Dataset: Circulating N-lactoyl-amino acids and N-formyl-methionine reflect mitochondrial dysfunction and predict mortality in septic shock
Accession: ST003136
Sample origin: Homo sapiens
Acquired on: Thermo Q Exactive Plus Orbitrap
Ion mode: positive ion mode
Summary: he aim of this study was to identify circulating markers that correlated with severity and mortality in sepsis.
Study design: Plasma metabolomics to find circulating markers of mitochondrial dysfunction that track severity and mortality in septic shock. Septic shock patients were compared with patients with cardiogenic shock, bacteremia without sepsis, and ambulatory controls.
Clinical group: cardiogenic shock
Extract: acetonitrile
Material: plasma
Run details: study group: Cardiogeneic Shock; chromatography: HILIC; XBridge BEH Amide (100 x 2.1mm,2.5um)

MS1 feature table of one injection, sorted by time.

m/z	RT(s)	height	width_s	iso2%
462.089	249	4.7e4	7	-
808.582	249	4.3e4	17	-
330.097	249	3.9e4	9	-
300.134	249	3.9e4	15	-
275.123	249	3.6e4	5	-
522.355	249	3.4e4	12	-
572.234	249	3.0e4	7	-
226.107	249	2.8e4	12	-
126.091	249	2.8e4	41	-
88.076	250	4.7e5	114	-
154.061	250	3.1e5	6	-
291.031	250	2.3e5	11	-
463.164	250	1.7e5	7	-
664.368	250	1.5e5	8	-
236.171	250	1.3e5	6	-
120.044	250	1.2e5	8	-
429.129	250	1.1e5	8	-
257.155	250	1.1e5	5	-
644.399	250	9.8e4	6	-
296.149	250	7.6e4	12	-
173.081	250	7.1e4	7	-
290.035	250	7.0e4	11	-
455.069	250	5.9e4	5	-
332.082	250	5.3e4	9	-
214.143	250	5.3e4	12	-
349.052	250	4.7e4	9	-
453.126	251	6.9e5	6	-
237.102	251	3.3e5	7	-
475.108	251	2.2e5	6	-
489.197	251	2.1e5	6	-
268.008	251	1.9e5	8	-
333.078	251	1.7e5	12	-
173.092	251	1.2e5	8	-
194.096	251	9.4e4	6	-
135.003	251	9.1e4	13	-
472.164	251	9.1e4	5	-
469.100	251	8.3e4	6	-
486.180	251	8.1e4	16	-
138.013	251	7.9e4	12	-
325.967	251	6.7e4	5	-
395.195	251	6.4e4	20	-
203.139	251	5.3e4	5	-
422.194	251	5.1e4	19	-
327.964	251	4.2e4	7	-
130.050	252	2.4e5	6	-
246.108	252	2.1e5	7	-
323.135	252	1.9e5	6	-
226.082	252	1.1e5	11	-
242.045	252	9.9e4	5	-
451.136	252	8.6e4	9	-
446.259	252	6.6e4	5	-
256.117	252	5.2e4	6	-
255.112	252	5.2e4	14	-
223.020	252	5.2e4	7	-
591.316	252	4.4e4	7	-
220.064	253	2.7e5	6	-
337.094	253	2.3e5	6	-
402.233	253	1.5e5	5	-
182.092	253	1.0e5	5	-
359.075	253	8.5e4	5	-
133.060	253	8.0e4	5	-
281.149	253	7.0e4	7	-
326.145	253	6.3e4	8	-
361.165	253	5.2e4	5	-
130.097	253	5.0e4	11	-
392.287	253	4.0e4	26	-
351.157	253	3.9e4	5	-
114.066	255	7.6e5	22	-
358.207	255	1.6e5	6	-
234.024	255	1.6e5	6	-
87.093	255	1.3e5	7	-
217.068	255	1.2e5	11	-
562.239	255	1.1e5	7	-
340.102	255	9.6e4	5	-
188.092	255	8.3e4	10	-
291.983	255	7.2e4	5	-
113.071	255	6.9e4	77	-
642.383	255	6.7e4	6	-
236.021	255	6.4e4	5	-
329.142	255	6.1e4	4	-
499.175	255	5.6e4	7	-
362.084	255	5.3e4	5	-
75.031	255	3.9e4	7	-
192.039	255	3.3e4	5	-
273.048	256	1.7e5	7	-
146.117	256	1.6e5	7	-
314.180	256	1.3e5	5	-
620.400	256	1.2e5	6	-
942.940	256	1.0e5	7	-
159.076	256	6.4e4	7	-
122.060	256	5.5e4	72	-
811.602	256	4.2e4	18	-
257.074	257	5.5e5	7	-
857.801	257	2.2e5	7	41
815.816	257	2.1e5	6	-
176.029	257	1.8e5	6	-
181.046	257	1.1e5	5	-
123.079	257	8.7e4	11	-
345.068	257	5.0e4	6	-
137.082	257	4.5e4	6	-
